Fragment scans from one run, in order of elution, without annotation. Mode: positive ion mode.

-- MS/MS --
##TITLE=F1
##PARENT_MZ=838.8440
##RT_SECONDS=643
Peak m/z	rel. int.
123.0447	0.14
158.9612	0.13
175.0335	0.15
175.1283	0.11
226.9535	0.92
227.9562	0.18
294.9422	0.17
297.0138	0.13
362.9342	0.60
411.1925	0.11
430.9192	1.00
431.9200	0.21
436.9395	0.14
498.0896	0.12
498.8998	0.27
499.9048	0.11
500.9007	0.14
556.3589	0.14
589.7332	0.14
590.8260	0.11
637.2841	0.12
638.7822	0.11
652.5320	0.13
669.7977	0.11
748.5125	0.11
768.5847	0.11
776.5781	0.12
836.6208	0.12

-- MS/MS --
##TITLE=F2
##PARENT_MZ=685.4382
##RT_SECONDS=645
Peak m/z	rel. int.
129.9858	0.57
151.0723	0.43
158.9631	0.78
174.9545	0.57
178.9840	0.71
189.1381	0.56
200.9551	0.67
226.9547	0.92
230.9285	0.53
235.0905	0.40
249.1578	0.44
270.9776	0.42
287.9671	0.53
326.8907	0.40
329.2482	0.50
345.2332	0.44
346.8622	0.45
366.9109	0.91
405.9187	0.44
434.8843	0.49
492.8490	0.44
494.5603	0.40
540.9246	0.68
547.3963	0.41
683.3813	0.45
683.4601	0.55
683.7143	0.62
685.4342	1.00

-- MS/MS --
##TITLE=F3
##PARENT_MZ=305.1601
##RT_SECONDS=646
Peak m/z	rel. int.
91.0685	0.47
205.1180	0.41
212.2400	1.00
229.2651	0.15
288.1765	0.37
305.1577	0.90

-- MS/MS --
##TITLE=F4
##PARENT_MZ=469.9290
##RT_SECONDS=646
Peak m/z	rel. int.
116.0495	0.23
128.9577	0.34
129.9888	0.73
157.9142	0.11
158.9648	1.00
197.9782	0.43
198.0877	0.08
198.1325	0.08
200.9523	0.33
220.9021	0.31
221.9772	0.23
222.1166	0.27
222.9092	0.23
230.9255	0.13
265.9656	0.31
293.9588	0.19
297.2951	0.27
301.0783	0.21
301.1336	0.30
314.1957	0.15
314.8416	0.11
335.8571	0.22
357.1414	0.25
376.8934	0.21
401.2967	0.21
467.5354	0.44
468.2665	0.18

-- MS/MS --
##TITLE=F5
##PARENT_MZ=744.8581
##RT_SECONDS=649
Peak m/z	rel. int.
184.0800	0.48
200.9533	1.00
226.9524	0.52
244.9816	0.17
265.9623	0.56
266.9695	0.16
267.9687	0.15
270.8761	0.16
270.9790	0.57
294.9508	0.16
330.1661	0.17
336.9251	0.54
362.9297	0.17
366.9109	0.15
401.9474	0.22
403.3326	0.15
404.9218	0.43
406.9521	0.22
408.1713	0.15
430.9117	0.17
448.0502	0.15
472.9206	0.14
473.9123	0.14
473.9816	0.17
488.8718	0.15
494.5660	0.16
529.2819	0.17
570.8828	0.18

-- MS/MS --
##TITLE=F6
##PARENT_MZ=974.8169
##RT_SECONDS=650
Peak m/z	rel. int.
158.9668	0.36
226.9546	0.66
270.9645	0.20
294.9383	0.20
299.9778	0.22
362.9264	0.56
379.1687	0.31
392.3056	0.22
430.9138	0.79
431.9137	0.24
495.5655	0.21
498.9037	1.00
500.9007	0.27
566.6632	0.23
566.8953	0.67
567.8848	0.32
569.1579	0.20
634.8830	0.51
647.5598	0.22
702.8667	0.45
704.8311	0.22
763.2805	0.23
770.8761	0.42
771.8766	0.25
799.7761	0.28
835.6634	0.22
847.2078	0.27
949.7794	0.22

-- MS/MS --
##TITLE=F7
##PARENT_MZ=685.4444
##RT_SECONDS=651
Peak m/z	rel. int.
150.1272	0.31
158.9654	0.30
159.9692	0.25
200.9494	0.34
226.9521	0.45
242.9238	0.31
276.9332	0.27
294.9405	0.44
298.9067	0.28
310.9200	0.27
329.0207	0.27
359.2092	0.34
367.8989	0.28
368.8997	0.23
368.9533	0.28
378.9207	0.23
404.9409	0.25
455.3210	0.29
487.3812	0.35
494.5603	0.25
583.5295	0.35
619.5426	0.27
621.5465	0.25
623.5029	0.24
624.8256	0.34
671.2046	0.25
683.4144	0.29
685.4473	1.00

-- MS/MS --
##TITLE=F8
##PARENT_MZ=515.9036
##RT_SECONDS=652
Peak m/z	rel. int.
132.9890	0.23
137.0591	0.31
150.1320	0.33
153.0923	0.21
158.9623	1.00
176.0698	0.25
200.9494	0.27
226.9565	0.45
228.9609	0.22
239.1203	0.23
243.9453	0.32
262.2623	0.26
265.9667	0.20
287.1504	0.27
295.1543	0.27
309.1188	0.23
330.8897	0.34
337.1349	0.37
357.9015	0.20
369.1980	0.30
378.3359	0.25
380.3788	0.31
381.3070	0.20
382.3064	0.31
513.3239	0.23
513.4456	0.20
514.0365	0.23
514.3615	0.20

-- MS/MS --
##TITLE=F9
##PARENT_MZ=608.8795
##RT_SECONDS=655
Peak m/z	rel. int.
129.9915	0.15
135.0017	0.21
137.1151	0.12
158.9621	0.14
197.9767	0.23
200.9537	1.00
211.0000	0.14
226.9536	0.37
230.9346	0.16
233.2146	0.13
253.0621	0.12
265.9630	0.24
270.9798	0.26
274.3197	0.15
284.2976	0.20
310.9394	0.13
317.9036	0.12
327.3262	0.17
336.9317	0.23
430.9241	0.13
466.8593	0.16
534.8642	0.16
541.3274	0.13
560.8180	0.13
576.3787	0.18
605.4032	0.13
606.4144	0.12
607.3074	0.15

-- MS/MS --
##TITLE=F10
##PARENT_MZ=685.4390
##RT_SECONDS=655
Peak m/z	rel. int.
123.0778	0.25
150.1213	0.27
150.1467	0.36
217.9364	0.24
226.9572	1.00
230.0191	0.21
230.9255	0.24
239.9633	0.21
281.9334	0.28
296.2666	0.30
298.9308	0.35
366.9033	0.21
369.8981	0.20
394.2276	0.33
401.2210	0.30
410.8697	0.26
413.2573	0.20
437.1975	0.25
452.1585	0.21
503.8761	0.21
513.3690	0.27
575.0988	0.27
613.9241	0.24
619.8607	0.23
654.3788	0.24
683.4254	0.28
683.5426	0.45
685.4374	0.50

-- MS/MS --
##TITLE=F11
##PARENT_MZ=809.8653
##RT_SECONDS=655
Peak m/z	rel. int.
123.0403	0.28
137.0638	0.26
150.1269	1.00
158.9639	0.39
184.0759	0.26
200.9571	0.42
207.9939	0.49
226.9558	0.47
333.9456	0.22
336.9295	0.47
337.2920	0.26
343.1839	0.27
348.2015	0.23
354.8808	0.23
401.9399	0.22
404.9080	0.58
421.0413	0.28
430.9193	0.29
465.2129	0.22
469.9253	0.59
472.9014	0.24
494.5559	0.24
495.5606	0.22
540.9036	0.48
559.3156	0.22
623.5062	0.25
749.5156	0.39
807.5608	0.41

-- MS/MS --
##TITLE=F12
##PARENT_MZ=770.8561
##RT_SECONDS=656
Peak m/z	rel. int.
158.9651	0.20
162.0450	0.09
164.0096	0.07
184.0775	0.16
226.9531	1.00
242.9171	0.07
276.9465	0.07
294.9407	0.20
362.9297	0.41
430.9172	0.22
434.8952	0.07
450.9532	0.08
458.2006	0.07
459.8636	0.08
494.5804	0.08
497.2416	0.09
498.9047	0.19
503.4428	0.07
564.8360	0.08
567.9194	0.08
582.3522	0.08
627.5248	0.07
638.8727	0.07
693.8472	0.09
705.4811	0.07
711.5327	0.07
725.5076	0.07
768.5714	0.08

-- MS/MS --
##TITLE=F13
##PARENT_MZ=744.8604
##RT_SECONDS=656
Peak m/z	rel. int.
122.0995	0.19
158.9639	0.22
200.9508	0.54
226.9542	1.00
270.9765	0.63
271.9876	0.22
333.9559	0.18
336.9310	0.96
362.9279	0.29
401.9349	0.25
402.9424	0.19
404.9154	0.74
404.9575	0.23
405.9268	0.18
458.2347	0.24
462.8773	0.21
466.2403	0.18
472.9030	0.27
494.5810	0.45
514.8762	0.21
536.8498	0.24
540.2490	0.19
542.9354	0.18
586.8369	0.30
665.8632	0.24
672.5872	0.21
721.4606	0.28
743.3542	0.21

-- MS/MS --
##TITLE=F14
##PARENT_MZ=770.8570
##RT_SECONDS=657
Peak m/z	rel. int.
90.9736	0.08
120.9849	0.08
158.9666	0.09
184.0744	0.31
197.9757	0.09
226.9520	1.00
269.9989	0.10
276.0761	0.08
294.9441	0.20
311.3026	0.08
327.8954	0.10
336.9229	0.08
353.2032	0.09
362.9268	0.44
363.0480	0.07
430.8084	0.08
430.9162	0.49
431.9266	0.09
432.0320	0.08
494.5653	0.10
495.5655	0.08
498.9093	0.12
543.9700	0.08
566.8622	0.09
586.8658	0.07
627.5597	0.07
711.5308	0.09
768.5934	0.12

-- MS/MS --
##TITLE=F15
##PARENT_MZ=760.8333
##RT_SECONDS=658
Peak m/z	rel. int.
129.9881	0.13
150.1247	0.14
151.9861	0.14
158.9662	0.15
184.0739	1.00
216.9243	0.14
225.1105	0.13
226.0192	0.14
226.9530	0.45
231.0677	0.14
243.9423	0.16
270.9838	0.16
329.2410	0.13
336.9364	0.25
351.1975	0.12
355.1545	0.14
362.9306	0.12
419.9721	0.14
420.8765	0.21
430.9172	0.15
456.9362	0.13
494.5676	0.30
495.5682	0.21
560.8510	0.13
587.5073	0.13
598.8592	0.14
617.5884	0.13
758.5621	0.14

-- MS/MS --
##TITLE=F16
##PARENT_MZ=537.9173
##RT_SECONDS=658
Peak m/z	rel. int.
129.9892	0.39
157.9868	0.22
165.0533	0.17
181.0187	0.19
197.9769	0.27
200.9541	1.00
226.9538	0.17
228.9518	0.26
230.9255	0.22
264.2843	0.19
265.9637	0.52
266.7581	0.23
266.9955	0.18
281.0586	0.23
282.2856	0.22
289.9665	0.20
291.1606	0.21
307.1519	0.26
309.9031	0.28
314.8840	0.30
334.9277	0.18
355.2446	0.21
366.8995	0.19
470.2109	0.18
492.5451	0.36
493.5429	0.39
535.2920	0.21
536.3364	0.30

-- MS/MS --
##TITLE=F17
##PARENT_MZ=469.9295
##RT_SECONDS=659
Peak m/z	rel. int.
116.0731	0.67
129.9885	1.00
135.0002	0.58
140.9565	0.33
158.9696	0.84
172.1152	0.43
197.9813	0.15
198.9177	0.25
200.9487	0.78
209.1193	0.42
226.9536	0.58
265.9591	0.38
268.9731	0.35
269.1363	0.44
313.8712	0.25
336.2584	0.29
359.3375	0.42
370.9016	0.27
399.2303	0.13
419.2179	0.32
422.7787	0.43
424.4494	0.35
425.4489	0.36
467.1690	0.31
467.2798	0.39
467.8102	0.52

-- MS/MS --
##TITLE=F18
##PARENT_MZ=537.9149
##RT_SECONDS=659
Peak m/z	rel. int.
129.9899	0.46
140.9518	0.18
158.9648	0.41
171.1974	0.19
180.2056	0.26
197.9759	0.38
200.9533	1.00
226.9531	0.34
230.9316	0.21
239.2404	0.23
252.2695	0.25
264.2722	0.91
265.2726	0.68
265.9635	0.29
266.0890	0.21
266.2773	0.18
276.9398	0.18
282.2773	0.40
283.2918	0.20
301.0024	0.21
308.9019	0.18
330.8933	0.21
352.8853	0.17
372.1791	0.19
379.1726	0.18
430.8456	0.17
492.5565	0.21
495.5434	0.17

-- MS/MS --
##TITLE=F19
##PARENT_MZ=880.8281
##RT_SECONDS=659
Peak m/z	rel. int.
135.0049	0.34
171.0490	0.23
184.0727	0.22
187.1480	0.24
200.9597	0.38
217.1087	0.20
226.9551	1.00
294.9492	0.25
307.1554	0.24
334.9495	0.23
336.9293	0.42
350.9439	0.21
362.9532	0.21
401.9363	0.80
404.9194	0.53
406.9477	0.20
430.9257	0.32
494.5666	0.29
495.5744	0.33
540.8953	0.25
542.9354	0.31
608.9179	0.22
681.0421	0.20
697.3167	0.20
735.5341	0.22
754.8529	0.27
877.4271	0.22
878.6301	0.21

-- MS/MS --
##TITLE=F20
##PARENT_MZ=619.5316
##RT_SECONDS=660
Peak m/z	rel. int.
134.0192	0.22
158.9650	0.39
162.9431	0.19
181.0937	0.22
197.9701	0.22
200.9520	0.22
226.9481	0.45
270.2802	0.16
270.9875	0.21
272.0861	0.21
277.9277	0.17
278.9273	0.25
281.0186	0.22
293.0927	0.25
325.1729	0.19
340.3619	0.17
346.9103	0.18
347.9268	0.21
355.1133	0.26
388.3422	0.20
406.9459	0.23
422.8524	0.16
489.4088	0.17
521.2814	0.16
616.3427	0.22
617.4747	0.20
617.5291	0.22
619.5328	1.00

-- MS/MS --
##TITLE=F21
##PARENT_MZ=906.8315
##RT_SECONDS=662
Peak m/z	rel. int.
136.0057	0.14
158.9666	0.12
174.9414	0.16
200.1293	0.14
226.9525	0.31
265.9573	0.14
270.9842	0.12
307.1519	0.12
311.9420	0.11
336.9266	0.12
362.9275	0.58
430.9142	1.00
432.9221	0.12
439.1638	0.12
475.9551	0.13
498.8998	0.50
502.8920	0.14
519.4427	0.11
566.8983	0.36
567.9074	0.15
634.8839	0.11
650.8098	0.12
662.2579	0.12
770.4894	0.12
774.5385	0.12
780.5319	0.15
839.5786	0.11
874.6938	0.12

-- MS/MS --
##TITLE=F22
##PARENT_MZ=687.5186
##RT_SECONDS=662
Peak m/z	rel. int.
133.0878	0.12
135.0088	0.13
158.9639	0.13
166.1264	0.11
198.9598	0.12
200.9494	0.21
216.9221	0.11
218.0775	0.12
219.0926	0.14
222.9063	0.12
226.9525	0.12
237.1364	0.12
265.9591	0.13
276.1290	0.13
298.9239	0.14
301.2148	0.12
311.0077	0.14
336.9376	0.18
362.9288	0.13
375.2454	0.12
398.8939	0.12
501.4710	0.11
598.6303	0.15
619.5282	1.00
620.5338	0.57
621.5297	0.25
626.8220	0.15
685.4451	0.29

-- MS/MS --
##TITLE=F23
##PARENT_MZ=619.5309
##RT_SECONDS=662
Peak m/z	rel. int.
129.9836	0.14
158.9629	0.18
226.9572	0.16
230.9225	0.11
249.1578	0.12
267.1191	0.15
283.0909	0.13
291.1606	0.13
298.9033	0.12
307.9512	0.16
322.9052	0.16
336.9229	0.11
349.9938	0.13
361.2414	0.13
365.0111	0.12
382.8670	0.15
385.8714	0.11
395.2003	0.12
398.8963	0.15
430.9200	0.11
434.8978	0.11
461.8631	0.12
481.2713	0.13
495.5744	0.12
560.5258	0.13
562.3272	0.12
617.5291	0.12
619.5325	1.00

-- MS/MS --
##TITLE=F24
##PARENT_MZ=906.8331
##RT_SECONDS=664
Peak m/z	rel. int.
135.0049	0.19
174.0790	0.20
177.0509	0.21
226.9485	0.49
243.9516	0.20
247.1263	0.16
270.9809	0.27
294.9389	0.19
303.9896	0.18
309.1818	0.19
361.0447	0.17
362.9301	0.33
430.9183	1.00
431.9169	0.21
432.9202	0.21
494.5780	0.16
498.9056	0.94
500.2551	0.16
566.8823	0.23
613.8254	0.19
619.5399	0.17
620.5397	0.16
634.8886	0.20
637.5555	0.20
666.8239	0.17
676.8727	0.19
702.8739	0.24
836.6668	0.16

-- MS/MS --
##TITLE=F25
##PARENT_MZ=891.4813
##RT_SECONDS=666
Peak m/z	rel. int.
104.9973	0.06
158.9663	0.25
226.9533	1.00
227.9580	0.08
235.1363	0.07
270.9823	0.07
294.9419	0.14
309.9872	0.07
336.9338	0.06
378.9362	0.06
420.8780	0.06
430.9241	0.06
444.9257	0.07
481.9657	0.07
487.1571	0.07
502.8820	0.06
542.3188	0.09
553.9533	0.07
620.5250	0.09
643.8171	0.06
650.4087	0.06
685.8444	0.06
736.8301	0.06
779.1536	0.07
785.9067	0.08
802.8351	0.07
820.5938	0.06
888.5332	0.06

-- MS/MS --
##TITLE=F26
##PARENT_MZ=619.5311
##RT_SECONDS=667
Peak m/z	rel. int.
135.0049	0.04
150.1272	0.04
162.9481	0.03
176.0619	0.03
208.9467	0.04
226.9527	0.06
227.1966	0.05
230.9316	0.05
236.0955	0.04
243.9423	0.09
265.9656	0.04
269.0318	0.04
270.9694	0.04
276.9332	0.03
295.8625	0.04
312.3112	0.04
336.9320	0.10
339.2466	0.04
345.0039	0.03
380.8719	0.04
450.2688	0.04
495.5699	0.04
588.3614	0.05
617.1486	0.09
617.4567	0.04
617.5093	0.03
617.5724	0.06
619.5306	1.00

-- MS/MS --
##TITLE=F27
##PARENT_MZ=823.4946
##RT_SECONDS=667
Peak m/z	rel. int.
158.9646	0.45
184.0823	0.13
216.9181	0.09
226.9539	1.00
228.0103	0.11
228.9609	0.10
294.9355	0.12
327.9026	0.08
336.9229	0.09
362.9380	0.11
378.8975	0.10
382.3064	0.16
404.9129	0.13
411.1158	0.10
428.9928	0.10
447.9280	0.12
485.0772	0.09
495.5788	0.11
502.8882	0.10
570.7686	0.11
599.8580	0.11
619.5339	0.20
621.5366	0.09
678.8573	0.09
689.7747	0.10
691.2808	0.09
754.4374	0.12
821.5918	0.09

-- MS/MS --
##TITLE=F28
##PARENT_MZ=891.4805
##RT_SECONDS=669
Peak m/z	rel. int.
135.0025	0.08
158.9675	0.09
226.9530	1.00
227.9490	0.08
265.9624	0.07
270.9809	0.08
293.1098	0.07
294.9417	0.93
296.9572	0.08
297.1201	0.07
298.0381	0.08
362.9325	0.08
391.9627	0.07
395.1647	0.08
400.2091	0.07
494.5692	0.08
579.4646	0.07
619.5289	0.08
652.8117	0.07
687.0645	0.07
703.8856	0.07
707.8777	0.11
755.8101	0.07
756.7570	0.08
770.8375	0.08
774.8265	0.07
811.9567	0.08
813.2672	0.08

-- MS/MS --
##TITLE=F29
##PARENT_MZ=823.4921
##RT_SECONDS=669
Peak m/z	rel. int.
158.9641	1.00
164.1444	0.15
200.9551	0.12
211.0636	0.14
225.1075	0.19
226.9514	0.76
227.9577	0.11
239.9582	0.13
249.1107	0.18
265.9722	0.12
320.1645	0.13
362.9055	0.11
418.9368	0.14
446.9009	0.13
447.9280	0.14
481.9002	0.12
495.5256	0.13
495.5877	0.26
502.8829	0.12
534.8504	0.12
608.8751	0.14
619.5231	0.11
620.5272	0.18
716.6575	0.12
761.5565	0.12
762.5188	0.12
770.5667	0.14
820.6679	0.11

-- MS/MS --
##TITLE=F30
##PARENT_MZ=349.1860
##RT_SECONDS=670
Peak m/z	rel. int.
163.0752	0.19
187.9466	0.17
216.0514	0.15
260.1041	0.20
261.1354	0.14
261.1998	0.20
281.0753	0.10
290.1834	0.21
349.1862	1.00

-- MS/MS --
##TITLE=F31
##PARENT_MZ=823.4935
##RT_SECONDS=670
Peak m/z	rel. int.
150.1296	0.14
158.9671	0.40
184.0777	0.10
218.9248	0.10
226.9518	1.00
227.9532	0.07
310.9305	0.10
329.0568	0.08
348.8963	0.10
377.9644	0.10
389.2133	0.08
416.8456	0.08
444.9173	0.09
466.2532	0.07
483.1155	0.08
494.5636	0.20
495.5744	0.08
502.8848	0.09
527.8498	0.09
537.9109	0.07
540.9015	0.08
618.3355	0.08
620.5352	0.13
685.4391	0.11
688.5677	0.09
706.8350	0.08
752.6292	0.07
821.6089	0.07

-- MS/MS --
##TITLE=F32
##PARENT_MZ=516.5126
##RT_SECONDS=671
Peak m/z	rel. int.
90.9812	0.62
106.9538	0.54
107.9689	0.35
129.9881	0.50
132.9845	0.47
135.0049	0.43
150.0638	0.62
158.9611	1.00
163.0345	0.48
175.0361	0.46
178.9148	0.45
181.0883	0.44
226.9580	0.38
243.9454	0.60
244.9910	0.29
278.1467	0.42
325.2232	0.33
350.2284	0.45
401.9748	0.25
447.3049	0.31
459.2449	0.26
465.8493	0.48
470.8282	0.41
471.1953	0.34
499.4364	0.34
513.3554	0.32
513.3870	0.37
514.5449	0.54

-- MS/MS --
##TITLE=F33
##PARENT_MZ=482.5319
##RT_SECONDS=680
Peak m/z	rel. int.
116.0538	0.11
129.9904	0.10
158.9639	0.11
180.0747	0.11
199.2266	0.13
211.0925	0.13
212.2333	0.11
220.9169	0.10
226.2542	0.11
230.9346	0.21
232.9198	0.14
239.1173	0.15
254.2895	0.12
255.2959	0.25
258.2820	0.21
282.3179	0.11
283.3354	0.15
298.9170	0.12
355.0795	0.13
356.9007	0.10
409.2254	0.15
420.8453	0.11
421.2537	0.10
464.2227	0.10
464.5240	0.26
480.5523	0.11
481.0050	0.09
482.5322	1.00

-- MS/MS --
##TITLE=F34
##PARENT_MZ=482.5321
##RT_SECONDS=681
Peak m/z	rel. int.
82.9452	0.12
111.0848	0.08
116.0517	0.08
123.0447	0.08
136.0591	0.08
140.1472	0.08
162.9405	0.09
164.9358	0.08
180.9517	0.08
185.8950	0.08
190.9268	0.09
230.2486	0.08
230.9315	0.09
251.0967	0.09
254.2812	0.13
257.1021	0.10
265.9688	0.11
267.1321	0.10
272.2962	0.10
279.1068	0.08
286.3145	0.08
398.9042	0.09
406.3038	0.09
414.3159	0.09
423.4706	0.09
464.5299	0.11
465.5366	0.11
482.5340	1.00

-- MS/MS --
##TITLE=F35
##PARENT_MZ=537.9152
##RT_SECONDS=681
Peak m/z	rel. int.
90.9755	0.19
129.9879	0.38
158.9649	0.53
197.9745	0.32
200.9527	1.00
226.9508	0.25
254.2888	0.14
256.2953	0.24
265.9669	0.19
266.2829	0.18
266.9630	0.30
282.2844	0.15
282.3125	0.17
294.9355	0.13
299.0547	0.16
306.2423	0.13
324.0112	0.19
335.9337	0.15
363.1693	0.18
366.8957	0.15
381.8941	0.17
467.1991	0.18
493.5429	0.15
494.5334	0.21
495.1447	0.16
520.5456	0.21
522.5272	0.14
535.3246	0.24

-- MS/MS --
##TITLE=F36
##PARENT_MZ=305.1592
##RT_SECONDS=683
Peak m/z	rel. int.
91.0666	0.07
212.2340	0.37
213.2464	0.19
243.0913	0.27
289.1774	0.19
305.1609	1.00

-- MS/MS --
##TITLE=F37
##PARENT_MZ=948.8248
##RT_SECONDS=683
Peak m/z	rel. int.
123.0447	0.38
158.9632	0.39
199.0440	0.40
226.9547	0.97
256.9585	0.49
270.9814	0.34
294.9458	0.38
322.2475	0.32
374.0397	0.31
401.9310	0.46
404.9170	0.65
405.9308	0.31
407.9542	0.34
430.9130	0.50
432.9301	0.34
469.9405	0.64
472.9018	1.00
473.8943	0.33
485.8929	0.37
488.8790	0.40
537.9155	0.40
540.9059	0.70
541.0033	0.40
542.9518	0.40
605.8945	0.69
685.4406	0.33
810.5914	0.32
874.7822	0.35

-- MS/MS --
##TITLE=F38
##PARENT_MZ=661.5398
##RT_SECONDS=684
Peak m/z	rel. int.
135.0025	0.15
158.9618	0.28
166.0572	0.15
226.9542	0.24
232.9411	0.15
239.9643	0.14
245.9888	0.12
249.1075	0.14
254.9907	0.13
298.9377	0.10
311.1446	0.12
339.3493	0.14
352.8965	0.12
354.8921	0.12
362.9294	0.23
364.9389	0.12
381.3148	0.10
440.1863	0.12
467.4142	0.11
502.8904	0.12
504.9354	0.11
530.8398	0.11
534.8550	0.10
546.8749	0.12
602.5078	0.11
658.1976	0.12
659.6433	0.14
661.5459	1.00

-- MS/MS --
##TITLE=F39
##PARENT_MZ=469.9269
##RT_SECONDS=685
Peak m/z	rel. int.
129.9886	1.00
130.9952	0.17
158.9628	0.83
172.1178	0.31
197.0862	0.52
197.9721	0.43
200.9509	0.62
200.9720	0.34
201.9607	0.35
221.9772	0.52
226.9476	0.42
237.9677	0.46
244.8913	0.39
251.1693	0.39
265.9656	0.30
272.9206	0.23
299.0891	0.27
333.2035	0.48
384.2078	0.28
405.1813	0.30
413.3828	0.33
421.2701	0.23
425.3319	0.25
445.5472	0.23
468.3053	0.39

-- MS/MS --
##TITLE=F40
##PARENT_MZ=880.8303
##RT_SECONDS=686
Peak m/z	rel. int.
217.1060	0.39
226.9525	1.00
227.9471	0.57
294.9468	0.36
310.9130	0.37
336.9323	0.59
362.9355	0.33
404.9210	0.34
430.9169	0.60
472.9081	0.53
498.9872	0.35
500.9185	0.31
537.9294	0.38
540.8946	0.44
608.7081	0.41
608.8945	0.44
609.9068	0.35
610.9267	0.46
617.8061	0.37
660.3284	0.31
673.8962	0.49
677.8466	0.35
741.8876	0.39
746.9009	0.40
774.7600	0.35
782.2565	0.31
809.8541	0.43
810.6075	0.35

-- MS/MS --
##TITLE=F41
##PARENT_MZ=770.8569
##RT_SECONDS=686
Peak m/z	rel. int.
136.1148	0.08
146.9850	0.09
158.9661	0.08
159.9868	0.06
164.0118	0.07
184.0750	0.16
197.9742	0.08
226.0611	0.07
226.9537	1.00
258.9114	0.06
270.9711	0.12
294.9388	0.19
362.9302	0.50
363.9398	0.12
364.9261	0.07
375.9513	0.09
419.1038	0.08
429.0876	0.08
430.9180	0.42
431.3249	0.07
431.9410	0.10
432.9221	0.09
498.9044	0.09
499.9106	0.08
566.8951	0.13
614.7972	0.10
666.8959	0.06
768.5902	0.07

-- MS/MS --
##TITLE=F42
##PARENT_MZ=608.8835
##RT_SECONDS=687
Peak m/z	rel. int.
129.9924	0.17
130.9930	0.10
135.0042	0.26
158.9589	0.12
198.9822	0.10
200.9533	1.00
209.0905	0.11
221.0087	0.13
226.9519	0.33
242.9269	0.13
253.1096	0.11
265.9640	0.13
266.9584	0.12
270.9816	0.34
272.0401	0.11
298.9136	0.12
303.0084	0.11
307.3055	0.13
333.2834	0.17
336.9236	0.16
379.9209	0.12
383.1552	0.11
387.2840	0.15
408.8873	0.11
409.2134	0.11
420.9352	0.12
477.2455	0.11
605.4374	0.11

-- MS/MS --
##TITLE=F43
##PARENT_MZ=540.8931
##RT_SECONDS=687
Peak m/z	rel. int.
132.9868	0.18
135.0041	0.57
158.9636	0.15
175.0335	0.16
197.0778	0.16
197.9729	0.18
200.9541	1.00
201.9522	0.15
226.2586	0.20
226.9605	0.36
230.9286	0.14
254.2877	0.31
256.2571	0.19
270.9875	0.27
282.3076	0.19
283.3201	0.21
286.1631	0.13
294.9321	0.15
298.9274	0.19
323.2128	0.13
339.1696	0.16
466.2446	0.19
470.7937	0.13
492.5798	0.15
518.8079	0.16
522.5682	0.13
526.4470	0.14
539.3566	0.13

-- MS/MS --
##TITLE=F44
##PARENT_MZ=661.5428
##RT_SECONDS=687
Peak m/z	rel. int.
135.0025	0.22
158.9636	0.45
216.9269	0.27
218.9218	0.20
225.1463	0.21
226.9570	0.19
230.9890	0.16
239.9674	0.19
254.2761	0.16
265.9730	0.20
298.9205	0.23
301.1509	0.18
302.2086	0.17
326.8367	0.16
336.0030	0.16
351.2086	0.19
362.9263	0.18
381.3136	0.28
414.8448	0.18
421.9075	0.22
435.8544	0.24
439.2139	0.16
484.5295	0.17
495.2599	0.16
556.8284	0.18
578.8132	0.22
607.3978	0.30
661.5400	1.00

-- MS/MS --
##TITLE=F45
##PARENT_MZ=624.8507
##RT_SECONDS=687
Peak m/z	rel. int.
119.0835	0.22
129.9972	0.22
158.9621	0.40
200.9519	0.63
216.9263	0.29
218.9281	0.35
219.1309	0.28
220.0954	0.21
226.9512	1.00
227.9441	0.23
270.9831	0.24
282.3145	0.24
297.1236	0.21
298.9308	0.22
320.2179	0.29
336.9243	0.23
340.3662	0.21
342.3144	0.23
355.0795	0.22
367.9066	0.21
400.8782	0.24
425.0611	0.21
456.0008	0.29
464.8447	0.30
477.9849	0.23
524.8682	0.29
621.4655	0.27
622.0386	0.22

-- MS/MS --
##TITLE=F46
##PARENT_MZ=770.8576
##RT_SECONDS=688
Peak m/z	rel. int.
150.1247	0.08
158.9623	0.11
184.0768	0.06
216.9255	0.10
218.9248	0.06
225.1075	0.06
226.9548	1.00
226.9861	0.07
227.9553	0.06
265.9738	0.08
294.9408	0.26
304.9724	0.06
311.3026	0.07
339.0194	0.06
362.9281	0.67
363.9292	0.07
430.9143	0.50
498.8919	0.06
525.0643	0.06
550.8054	0.07
554.3188	0.07
565.5457	0.06
570.8708	0.06
572.8436	0.09
589.9459	0.06
655.5859	0.07
728.8242	0.06
768.6037	0.06

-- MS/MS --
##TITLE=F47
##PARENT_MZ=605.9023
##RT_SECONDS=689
Peak m/z	rel. int.
128.9555	0.16
129.9888	0.33
158.9640	0.32
197.9743	0.19
198.9457	0.17
200.9517	1.00
226.9537	0.58
236.2454	0.15
265.1969	0.16
265.9651	0.79
266.9727	0.13
268.9437	0.15
294.9492	0.13
298.9160	0.16
304.9793	0.14
312.0158	0.15
325.3165	0.16
333.9502	0.17
336.9319	0.60
362.9283	0.15
410.0794	0.15
431.8955	0.13
440.1445	0.13
543.3157	0.13
556.8193	0.14
603.4039	0.13
603.4328	0.22
603.4753	0.14

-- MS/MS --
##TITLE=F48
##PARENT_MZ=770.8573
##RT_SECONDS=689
Peak m/z	rel. int.
135.0025	0.08
156.9852	0.07
158.9655	0.26
184.0722	0.13
209.0042	0.07
226.8517	0.06
226.9536	1.00
227.9557	0.06
229.9708	0.08
265.9753	0.07
294.9433	0.29
311.9912	0.09
362.9283	0.59
363.9360	0.06
407.1426	0.09
413.2735	0.07
428.9309	0.06
430.9170	0.41
462.2738	0.07
497.1041	0.06
498.9032	0.12
499.1206	0.06
566.8385	0.06
566.9020	0.08
592.8450	0.06
726.5533	0.07
732.1538	0.06
768.8009	0.07

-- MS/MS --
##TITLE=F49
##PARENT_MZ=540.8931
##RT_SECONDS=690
Peak m/z	rel. int.
129.9886	0.17
132.9868	0.14
135.0033	0.36
150.1247	0.18
158.9677	0.21
197.9701	0.14
200.9532	1.00
203.0057	0.22
213.2406	0.12
226.9503	0.15
237.1487	0.17
240.9642	0.13
254.2900	0.36
266.2838	0.16
266.9727	0.13
267.9655	0.14
269.9532	0.14
270.9733	0.17
315.9125	0.12
380.2041	0.12
420.8617	0.13
466.8680	0.13
492.5530	0.13
511.7919	0.14
520.5774	0.14
537.6755	0.14
538.5850	0.13
539.3630	0.14

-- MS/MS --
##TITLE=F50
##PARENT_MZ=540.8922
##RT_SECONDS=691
Peak m/z	rel. int.
129.9895	0.27
132.9890	0.16
135.0032	0.26
158.9627	0.36
159.9692	0.15
193.0862	0.19
197.9729	0.15
200.9551	1.00
200.9833	0.17
201.9550	0.16
203.0596	0.18
203.1021	0.17
219.0367	0.23
226.9539	0.18
242.9207	0.16
253.1086	0.16
256.2635	0.15
270.9812	0.16
272.9732	0.16
283.1478	0.15
293.1813	0.18
315.9054	0.17
404.1964	0.15
471.3336	0.19
483.3561	0.17
492.5728	0.15
516.7972	0.19
538.3495	0.16

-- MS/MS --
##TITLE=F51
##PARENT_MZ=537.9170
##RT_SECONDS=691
Peak m/z	rel. int.
129.9880	1.00
142.0598	0.31
158.9619	0.27
197.9741	0.26
198.1661	0.22
199.9801	0.18
200.9524	0.80
226.9507	0.22
230.9255	0.16
254.1492	0.27
254.2872	0.46
265.9594	0.28
282.2811	0.20
299.3094	0.26
321.2158	0.25
323.1520	0.18
330.9006	0.20
334.8512	0.17
366.9185	0.26
367.1778	0.22
402.8331	0.19
420.8494	0.19
420.9025	0.15
426.8067	0.17
470.2195	0.23
493.5562	0.18
535.3107	0.19
536.3250	0.21

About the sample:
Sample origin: Homo sapiens
Instrument: maXis
Preparation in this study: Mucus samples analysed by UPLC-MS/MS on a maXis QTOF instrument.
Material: lung mucus (sputum)
Title: CF sinusitis samples
